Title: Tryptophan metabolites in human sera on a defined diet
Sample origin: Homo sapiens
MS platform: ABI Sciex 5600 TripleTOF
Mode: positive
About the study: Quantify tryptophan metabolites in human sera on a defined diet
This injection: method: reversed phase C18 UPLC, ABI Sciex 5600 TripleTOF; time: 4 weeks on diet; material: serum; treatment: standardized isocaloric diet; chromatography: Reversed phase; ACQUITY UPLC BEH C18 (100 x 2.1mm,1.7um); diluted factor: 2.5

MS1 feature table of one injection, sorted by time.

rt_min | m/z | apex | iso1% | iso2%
11.69 | 135.130 | 3.9e2 | - | -
11.69 | 351.222 | 1.8e2 | - | -
11.69 | 70.996 | 1.8e2 | - | -
11.69 | 125.072 | 1.6e2 | - | -
11.69 | 326.273 | 1.1e2 | - | -
11.69 | 53.847 | 1.0e2 | - | -
11.69 | 249.212 | 8.4e1 | - | -
11.69 | 113.044 | 8.3e1 | - | -
11.77 | 301.110 | 5.4e2 | - | -
11.77 | 207.161 | 4.9e2 | - | -
11.77 | 473.337 | 2.9e2 | - | -
11.77 | 85.001 | 1.2e2 | - | -
11.77 | 102.100 | 1.1e2 | - | -
11.81 | 125.976 | 1.1e2 | - | -
11.85 | 499.317 | 7.7e2 | - | -
11.85 | 330.304 | 6.5e2 | - | -
11.85 | 459.318 | 6.3e2 | - | -
11.85 | 295.187 | 5.7e2 | - | -
11.85 | 224.094 | 4.5e2 | - | -
11.85 | 372.233 | 2.6e2 | - | -
11.85 | 115.086 | 2.1e2 | - | -
11.85 | 422.322 | 1.9e2 | - | -
11.85 | 345.205 | 1.4e2 | - | -
11.85 | 349.229 | 1.4e2 | - | -
11.88 | 223.089 | 4.8e2 | - | -
11.88 | 266.204 | 4.0e2 | - | -
11.88 | 265.214 | 2.0e2 | - | -
11.88 | 199.191 | 1.1e2 | - | -
11.92 | 329.237 | 6.5e2 | - | -
11.92 | 369.234 | 6.3e2 | - | -
11.92 | 139.125 | 4.9e2 | - | -
11.92 | 253.210 | 4.2e2 | - | -
11.92 | 466.358 | 1.6e2 | - | -
11.96 | 423.253 | 6.5e2 | - | -
11.96 | 365.239 | 4.3e2 | - | -
11.96 | 366.272 | 3.6e2 | - | -
11.96 | 227.086 | 2.9e2 | - | -
11.96 | 153.107 | 2.8e2 | - | -
11.96 | 270.311 | 2.4e2 | - | -
11.96 | 241.281 | 2.3e2 | - | -
11.96 | 327.120 | 2.1e2 | - | -
11.96 | 234.118 | 2.1e2 | - | -
11.96 | 133.113 | 1.2e2 | - | -
11.96 | 164.161 | 1.1e2 | - | -
12.00 | 240.224 | 7.9e2 | - | -
12.00 | 193.143 | 5.2e2 | - | -
12.00 | 341.137 | 3.9e2 | - | -
12.00 | 223.193 | 3.3e2 | - | -
12.00 | 84.003 | 3.0e2 | - | -
12.00 | 383.342 | 1.8e2 | - | -
12.00 | 107.095 | 1.2e2 | - | -
12.00 | 149.147 | 9.9e1 | - | -
12.00 | 129.080 | 9.7e1 | - | -
12.00 | 163.128 | 8.1e1 | - | -
12.04 | 278.281 | 8.0e2 | - | -
12.04 | 100.965 | 4.5e2 | - | -
12.04 | 167.125 | 2.8e2 | - | -
12.04 | 197.176 | 1.7e2 | - | -
12.04 | 239.265 | 1.5e2 | - | -
12.04 | 140.002 | 1.4e2 | - | -
12.04 | 169.139 | 1.2e2 | - | -
12.08 | 297.204 | 8.8e2 | - | -
12.08 | 225.174 | 6.7e2 | - | -
12.08 | 247.160 | 3.3e2 | - | -
12.08 | 351.277 | 2.9e2 | - | -
12.08 | 141.106 | 1.8e2 | - | -
12.08 | 220.206 | 1.8e2 | - | -
12.08 | 123.092 | 1.4e2 | - | -
12.08 | 101.972 | 1.3e2 | - | -
12.08 | 347.228 | 1.2e2 | - | -
12.08 | 197.142 | 9.9e1 | - | -
12.08 | 115.102 | 8.5e1 | - | -
12.11 | 121.112 | 6.8e2 | - | -
12.11 | 339.222 | 4.5e2 | - | -
12.11 | 457.290 | 3.7e2 | - | -
12.11 | 93.077 | 3.6e2 | - | -
12.11 | 149.110 | 2.6e2 | - | -
12.11 | 183.121 | 2.4e2 | - | -
12.11 | 129.065 | 2.1e2 | - | -
12.11 | 323.187 | 2.1e2 | - | -
12.11 | 367.344 | 1.9e2 | - | -
12.11 | 97.073 | 1.6e2 | - | -
12.11 | 113.043 | 1.4e2 | - | -
12.11 | 171.098 | 1.3e2 | - | -
12.11 | 111.054 | 1.3e2 | - | -
12.11 | 84.952 | 1.1e2 | - | -
12.15 | 239.191 | 8.5e2 | - | -
12.15 | 275.219 | 7.2e2 | - | -
12.15 | 335.225 | 4.6e2 | - | -
12.15 | 260.198 | 3.3e2 | - | -
12.15 | 308.261 | 2.8e2 | - | -
12.15 | 327.260 | 1.7e2 | - | -
12.23 | 350.297 | 9.7e2 | - | -
12.23 | 323.223 | 8.0e2 | - | -
12.23 | 283.225 | 7.8e2 | - | -
12.23 | 241.207 | 6.2e2 | - | -
12.23 | 273.177 | 4.2e2 | - | -
12.23 | 381.331 | 4.0e2 | - | -
12.23 | 301.238 | 3.2e2 | - | -
12.23 | 394.347 | 2.8e2 | - | -
12.23 | 233.181 | 2.7e2 | - | -
12.23 | 367.256 | 2.6e2 | - | -
12.23 | 339.257 | 2.3e2 | - | -
12.23 | 381.239 | 2.2e2 | - | -
12.23 | 249.176 | 2.0e2 | - | -
12.23 | 369.239 | 1.9e2 | - | -
12.23 | 311.185 | 1.9e2 | - | -
12.23 | 371.148 | 1.8e2 | - | -
12.23 | 396.324 | 1.6e2 | - | -
12.23 | 367.216 | 1.3e2 | - | -
12.27 | 403.319 | 9.9e2 | - | -
12.27 | 467.285 | 2.0e2 | - | -
12.31 | 487.353 | 4.6e2 | - | -
12.31 | 222.175 | 1.0e2 | - | -
12.34 | 147.130 | 1.9e2 | - | -
12.38 | 357.273 | 5.2e2 | - | -
12.38 | 254.241 | 4.4e2 | - | -
12.38 | 448.352 | 1.8e2 | - | -
12.42 | 211.156 | 5.1e2 | - | -
12.42 | 296.330 | 1.1e2 | - | -
12.42 | 271.149 | 1.0e2 | - | -
12.46 | 397.270 | 1.0e3 | - | -
12.46 | 413.315 | 7.8e2 | - | -
12.46 | 337.239 | 6.6e2 | - | -
12.46 | 401.301 | 5.7e2 | - | -
12.46 | 125.107 | 5.6e2 | - | -
12.46 | 243.240 | 4.4e2 | - | -
12.46 | 325.203 | 3.9e2 | - | -
12.46 | 181.177 | 3.2e2 | - | -
12.46 | 183.121 | 2.9e2 | - | -
12.46 | 242.312 | 2.8e2 | - | -
12.46 | 153.107 | 2.8e2 | - | -
12.46 | 239.115 | 2.7e2 | - | -
12.46 | 151.127 | 2.6e2 | - | -
12.46 | 353.236 | 2.5e2 | - | -
12.46 | 311.278 | 2.1e2 | - | -
12.46 | 199.191 | 1.7e2 | - | -
12.46 | 267.190 | 1.4e2 | - | -
12.46 | 197.139 | 1.1e2 | - | -
12.50 | 242.239 | 1.0e3 | - | -
12.50 | 217.129 | 7.4e2 | - | -
12.50 | 124.098 | 6.3e2 | - | -
12.50 | 315.255 | 5.1e2 | - | -
12.50 | 108.090 | 4.8e2 | - | -
12.50 | 173.097 | 4.1e2 | - | -
12.50 | 491.381 | 3.6e2 | - | -
12.50 | 226.205 | 3.5e2 | - | -
12.50 | 279.127 | 3.3e2 | - | -
12.50 | 293.246 | 2.7e2 | - | -
12.50 | 225.210 | 2.6e2 | - | -
12.50 | 188.075 | 2.5e2 | - | -
12.50 | 499.354 | 2.5e2 | - | -
12.50 | 295.188 | 2.4e2 | - | -
12.50 | 220.203 | 2.2e2 | - | -
12.50 | 207.125 | 2.1e2 | - | -
12.50 | 199.116 | 2.1e2 | - | -
12.50 | 293.172 | 2.0e2 | - | -
12.50 | 212.189 | 1.9e2 | - | -
12.50 | 269.166 | 1.9e2 | - | -
12.50 | 237.139 | 1.5e2 | - | -
12.50 | 266.204 | 1.3e2 | - | -
12.50 | 163.127 | 1.3e2 | - | -
12.50 | 91.512 | 1.3e2 | - | -
12.54 | 276.226 | 9.4e2 | - | -
12.54 | 368.287 | 8.7e2 | - | -
12.54 | 464.344 | 7.4e2 | - | -
12.54 | 437.269 | 7.3e2 | - | -
12.54 | 492.381 | 6.7e2 | - | -
12.54 | 80.055 | 5.9e2 | - | -
12.54 | 349.236 | 4.4e2 | - | -
12.54 | 243.135 | 4.4e2 | - | -
12.54 | 280.223 | 4.3e2 | - | -
12.54 | 69.998 | 4.1e2 | - | -
12.54 | 55.012 | 3.5e2 | - | -
12.54 | 395.255 | 3.2e2 | - | -
12.54 | 308.259 | 3.0e2 | - | -
12.54 | 169.140 | 2.9e2 | - | -
12.54 | 69.049 | 2.6e2 | - | -
12.54 | 291.228 | 1.6e2 | - | -
12.57 | 223.195 | 7.8e2 | - | -
12.57 | 269.205 | 6.1e2 | - | -
12.57 | 455.323 | 5.9e2 | - | -
12.57 | 497.339 | 5.1e2 | - | -
12.57 | 383.254 | 4.8e2 | - | -
12.57 | 135.131 | 4.5e2 | - | -
12.57 | 153.143 | 4.0e2 | - | -
12.57 | 251.266 | 4.0e2 | - | -
12.57 | 155.121 | 3.7e2 | - | -
12.57 | 395.289 | 3.6e2 | - | -
12.57 | 114.102 | 3.4e2 | - | -
12.57 | 220.137 | 3.1e2 | - | -
12.57 | 123.129 | 3.0e2 | - | -
12.57 | 321.244 | 2.9e2 | - | -
12.57 | 213.136 | 2.8e2 | - | -
12.57 | 265.211 | 2.8e2 | - | -
12.57 | 109.111 | 2.7e2 | - | -
12.57 | 177.071 | 2.6e2 | - | -
12.57 | 150.143 | 2.6e2 | - | -
12.57 | 136.126 | 2.5e2 | - | -
12.57 | 343.257 | 2.3e2 | - | -
